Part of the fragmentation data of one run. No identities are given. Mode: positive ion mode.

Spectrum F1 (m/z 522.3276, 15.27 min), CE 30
[119.061, 82]; [124.165, 88]; [178.851, 89]; [204.115, 95]; [278.042, 93]; [288.302, 100]; [296.098, 98]; [362.846, 91].

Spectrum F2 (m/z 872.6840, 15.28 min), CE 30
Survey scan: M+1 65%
[184.073, 100]; [298.032, 2]; [676.523, 2]; [689.556, 2]; [814.637, 7].

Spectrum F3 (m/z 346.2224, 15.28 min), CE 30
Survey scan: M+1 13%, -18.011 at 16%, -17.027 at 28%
[58.709, 91]; [73.175, 80]; [99.253, 91]; [122.221, 93]; [191.140, 100]; [295.206, 96].

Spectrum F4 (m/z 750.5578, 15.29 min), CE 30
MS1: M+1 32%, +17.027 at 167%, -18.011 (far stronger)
[88.112, 100]; [229.784, 15]; [359.264, 17]; [651.631, 14].

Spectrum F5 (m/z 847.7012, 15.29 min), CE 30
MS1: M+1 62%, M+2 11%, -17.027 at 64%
[184.073, 100]; [185.077, 7]; [789.631, 4].

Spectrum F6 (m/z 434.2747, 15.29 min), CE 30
[63.911, 81]; [68.072, 83]; [88.112, 89]; [97.065, 100].

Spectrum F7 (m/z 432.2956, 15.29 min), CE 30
[88.112, 100]; [129.401, 63]; [131.584, 70]; [409.238, 71].

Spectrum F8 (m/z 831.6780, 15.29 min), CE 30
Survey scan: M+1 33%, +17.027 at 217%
[107.667, 13]; [146.749, 12]; [184.074, 100]; [203.171, 14]; [210.435, 13]; [285.391, 14]; [396.356, 14].

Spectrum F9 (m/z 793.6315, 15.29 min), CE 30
[86.096, 4]; [123.117, 2]; [125.000, 2]; [144.102, 3]; [184.073, 100]; [185.077, 36]; [186.078, 30]; [187.081, 6]; [368.351, 4]; [793.641, 2].

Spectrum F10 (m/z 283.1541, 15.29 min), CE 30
[56.689, 72]; [112.652, 72]; [279.741, 100].

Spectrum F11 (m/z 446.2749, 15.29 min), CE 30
[88.112, 100]; [94.949, 84]; [221.738, 83].

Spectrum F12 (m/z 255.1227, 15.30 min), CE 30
[50.941, 100]; [58.903, 85]; [85.978, 99]; [244.307, 96].

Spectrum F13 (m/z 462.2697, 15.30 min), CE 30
[101.124, 93]; [117.959, 100]; [393.042, 86]; [443.017, 94].

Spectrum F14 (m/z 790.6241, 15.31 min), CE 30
[86.096, 3]; [184.073, 100]; [185.077, 12].

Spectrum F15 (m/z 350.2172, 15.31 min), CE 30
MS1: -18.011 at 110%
[64.901, 92]; [73.907, 99]; [76.027, 100]; [310.111, 86].

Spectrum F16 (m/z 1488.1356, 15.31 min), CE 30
[184.074, 9]; [206.043, 7]; [453.823, 6]; [589.557, 29]; [590.558, 22]; [591.532, 41]; [617.552, 100]; [618.553, 35]; [651.945, 6]; [816.286, 6].

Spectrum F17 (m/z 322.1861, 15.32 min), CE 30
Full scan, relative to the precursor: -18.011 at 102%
[115.713, 85]; [297.896, 100].

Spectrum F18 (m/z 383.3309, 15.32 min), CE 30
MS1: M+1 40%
[87.121, 23]; [212.109, 21]; [266.324, 21]; [383.329, 100].

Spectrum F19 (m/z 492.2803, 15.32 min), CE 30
[55.428, 88]; [79.397, 90]; [159.668, 100]; [210.294, 91]; [266.818, 80]; [303.658, 89]; [417.245, 77]; [436.686, 89].

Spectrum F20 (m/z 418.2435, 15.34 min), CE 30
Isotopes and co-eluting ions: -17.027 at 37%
[63.454, 83]; [78.768, 89]; [87.568, 89]; [87.946, 100]; [100.643, 84]; [117.404, 92]; [123.997, 86]; [340.051, 92].

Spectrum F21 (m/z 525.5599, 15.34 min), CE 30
[89.060, 100]; [133.086, 83]; [190.925, 32]; [327.203, 67].

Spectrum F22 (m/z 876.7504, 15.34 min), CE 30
[184.074, 100]; [593.023, 71]; [641.398, 87]; [660.770, 81].

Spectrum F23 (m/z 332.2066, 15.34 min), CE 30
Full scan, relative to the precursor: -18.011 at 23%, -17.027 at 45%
[93.892, 98]; [126.510, 100].

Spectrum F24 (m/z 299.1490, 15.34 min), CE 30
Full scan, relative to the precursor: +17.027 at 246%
[61.177, 77]; [62.481, 100]; [67.520, 83]; [77.283, 83]; [78.767, 88]; [89.058, 76]; [160.557, 78]; [255.701, 78]; [272.216, 77]; [285.676, 82].

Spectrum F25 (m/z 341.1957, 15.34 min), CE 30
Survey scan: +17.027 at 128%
[52.816, 83]; [161.467, 84]; [182.830, 83]; [301.681, 100]; [317.369, 88].

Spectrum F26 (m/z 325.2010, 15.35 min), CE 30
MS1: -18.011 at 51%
[57.915, 72]; [64.898, 71]; [72.885, 86]; [121.101, 79]; [258.327, 100].

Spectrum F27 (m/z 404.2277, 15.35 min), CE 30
[56.747, 100]; [80.078, 80]; [97.552, 74]; [99.044, 79]; [375.412, 100].

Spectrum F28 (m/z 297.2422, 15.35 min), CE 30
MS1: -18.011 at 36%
[93.263, 100]; [254.909, 99]; [288.127, 90].

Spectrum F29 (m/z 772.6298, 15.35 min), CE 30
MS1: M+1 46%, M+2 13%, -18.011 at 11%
[184.073, 100]; [185.076, 3]; [236.238, 6]; [238.253, 8]; [250.253, 40]; [268.264, 3]; [562.556, 4]; [574.556, 11]; [589.521, 3]; [592.567, 3].

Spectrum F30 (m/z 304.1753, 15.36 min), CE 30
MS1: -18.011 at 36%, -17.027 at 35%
[57.597, 95]; [84.307, 88]; [103.430, 100].

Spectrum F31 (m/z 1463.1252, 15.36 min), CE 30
[290.289, 3]; [394.101, 4]; [591.535, 100]; [592.542, 10]; [665.074, 4].

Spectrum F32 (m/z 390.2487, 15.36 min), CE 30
[54.335, 9]; [58.183, 11]; [63.858, 9]; [71.085, 12]; [149.023, 100]; [204.007, 10].

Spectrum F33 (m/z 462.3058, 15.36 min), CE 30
[88.112, 72]; [102.127, 100]; [112.847, 70]; [172.102, 59]; [196.220, 60].

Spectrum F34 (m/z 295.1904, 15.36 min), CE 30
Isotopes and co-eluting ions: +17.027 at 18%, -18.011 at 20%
[51.971, 83]; [59.456, 92]; [60.725, 100]; [121.101, 90]; [125.528, 82]; [133.184, 80].

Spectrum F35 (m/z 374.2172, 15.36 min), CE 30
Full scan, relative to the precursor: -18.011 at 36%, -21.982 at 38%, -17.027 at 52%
[53.734, 80]; [55.729, 81]; [109.065, 81]; [112.564, 100]; [124.881, 80].

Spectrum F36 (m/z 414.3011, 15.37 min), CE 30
[88.111, 97]; [102.964, 92]; [145.878, 91]; [234.754, 93]; [331.906, 100]; [381.863, 100].

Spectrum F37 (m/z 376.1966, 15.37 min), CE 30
[83.039, 90]; [85.908, 82]; [163.956, 100]; [288.698, 86].

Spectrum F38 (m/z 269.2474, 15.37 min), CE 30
[53.772, 75]; [54.412, 74]; [72.696, 77]; [92.617, 67]; [101.456, 82]; [123.081, 100]; [184.644, 70]; [194.789, 78]; [251.872, 79].

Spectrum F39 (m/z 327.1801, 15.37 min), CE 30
[50.614, 79]; [50.617, 94]; [64.846, 76]; [98.177, 100]; [234.594, 84].

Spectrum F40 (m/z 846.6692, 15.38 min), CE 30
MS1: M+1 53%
[184.073, 100]; [788.618, 8].

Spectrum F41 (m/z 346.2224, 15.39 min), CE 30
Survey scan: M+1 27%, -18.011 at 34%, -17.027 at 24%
[81.027, 81]; [94.970, 84]; [113.060, 100]; [163.212, 87].

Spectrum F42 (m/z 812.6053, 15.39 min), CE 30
[86.096, 21]; [146.982, 34]; [184.073, 15]; [606.555, 4]; [607.566, 6]; [628.561, 49]; [629.566, 100]; [643.562, 11]; [752.553, 29]; [753.557, 79].

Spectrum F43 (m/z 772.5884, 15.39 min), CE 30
[86.096, 3]; [184.073, 100]; [185.077, 3]; [236.237, 6]; [238.252, 5]; [250.253, 22]; [268.263, 3]; [562.555, 2]; [574.555, 7]; [592.566, 2].

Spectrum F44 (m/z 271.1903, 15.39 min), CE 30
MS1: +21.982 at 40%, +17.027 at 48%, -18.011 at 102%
[65.770, 75]; [69.701, 84]; [79.373, 77]; [124.347, 89]; [134.646, 81]; [147.503, 87]; [170.481, 100]; [233.169, 84].

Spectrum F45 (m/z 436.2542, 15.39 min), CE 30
[52.727, 16]; [68.034, 17]; [71.086, 17]; [74.571, 15]; [80.636, 16]; [149.023, 100].

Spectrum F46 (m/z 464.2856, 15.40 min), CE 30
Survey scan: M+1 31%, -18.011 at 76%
[74.097, 100]; [88.112, 70]; [134.145, 51]; [137.940, 43].

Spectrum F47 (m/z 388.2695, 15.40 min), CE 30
[53.542, 31]; [55.640, 31]; [88.112, 100]; [131.200, 35]; [164.614, 35]; [196.710, 30]; [250.289, 39].

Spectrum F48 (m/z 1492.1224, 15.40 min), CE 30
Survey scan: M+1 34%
[184.073, 100]; [197.910, 4]; [618.556, 6]; [789.628, 6]; [1091.999, 5]; [1131.520, 4].

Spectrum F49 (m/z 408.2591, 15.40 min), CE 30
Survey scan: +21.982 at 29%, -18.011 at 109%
[66.964, 77]; [87.077, 75]; [195.123, 100]; [354.207, 67].

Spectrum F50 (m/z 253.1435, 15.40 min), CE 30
[60.837, 89]; [63.546, 93]; [81.094, 98]; [83.776, 92]; [85.729, 98]; [92.180, 85]; [111.847, 89]; [133.727, 90]; [170.468, 100].

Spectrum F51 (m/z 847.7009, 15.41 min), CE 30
[184.073, 100]; [185.078, 9]; [789.623, 7].

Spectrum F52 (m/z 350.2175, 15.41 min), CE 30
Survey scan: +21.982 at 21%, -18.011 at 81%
[55.230, 100]; [68.214, 69]; [80.602, 68]; [98.270, 78]; [101.096, 72]; [105.249, 71]; [108.951, 80]; [120.515, 71]; [323.950, 71].

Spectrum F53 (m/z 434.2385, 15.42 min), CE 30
[88.112, 100]; [94.780, 50]; [338.089, 46].

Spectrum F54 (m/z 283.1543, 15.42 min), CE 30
[83.071, 100]; [112.605, 94].

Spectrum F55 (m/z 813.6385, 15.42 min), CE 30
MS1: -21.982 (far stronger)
[86.096, 4]; [146.982, 2]; [184.073, 100]; [629.565, 3]; [630.569, 8]; [644.572, 3]; [753.560, 3]; [754.563, 6]; [813.633, 3].

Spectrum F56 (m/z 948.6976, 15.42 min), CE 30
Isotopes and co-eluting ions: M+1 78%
[118.942, 32]; [142.924, 35]; [238.254, 54]; [250.253, 100]; [284.072, 34]; [588.576, 53].

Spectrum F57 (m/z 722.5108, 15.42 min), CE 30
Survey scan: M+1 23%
[93.249, 99]; [160.490, 100]; [207.071, 99].

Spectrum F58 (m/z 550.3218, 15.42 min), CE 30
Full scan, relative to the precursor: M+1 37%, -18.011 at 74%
[59.060, 71]; [88.058, 72]; [209.802, 72]; [251.256, 100]; [271.206, 73]; [297.891, 87].

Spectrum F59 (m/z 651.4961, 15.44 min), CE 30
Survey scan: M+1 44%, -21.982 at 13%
[146.738, 7]; [651.496, 100].

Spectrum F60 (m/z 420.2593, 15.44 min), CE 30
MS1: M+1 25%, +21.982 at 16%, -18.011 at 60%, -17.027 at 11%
[59.060, 79]; [59.995, 85]; [88.112, 100]; [329.220, 85].

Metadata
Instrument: Thermo Orbitrap ID-X Tribrid
Run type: pooled QC
Method: positive mode lipidomics, C18
Sample: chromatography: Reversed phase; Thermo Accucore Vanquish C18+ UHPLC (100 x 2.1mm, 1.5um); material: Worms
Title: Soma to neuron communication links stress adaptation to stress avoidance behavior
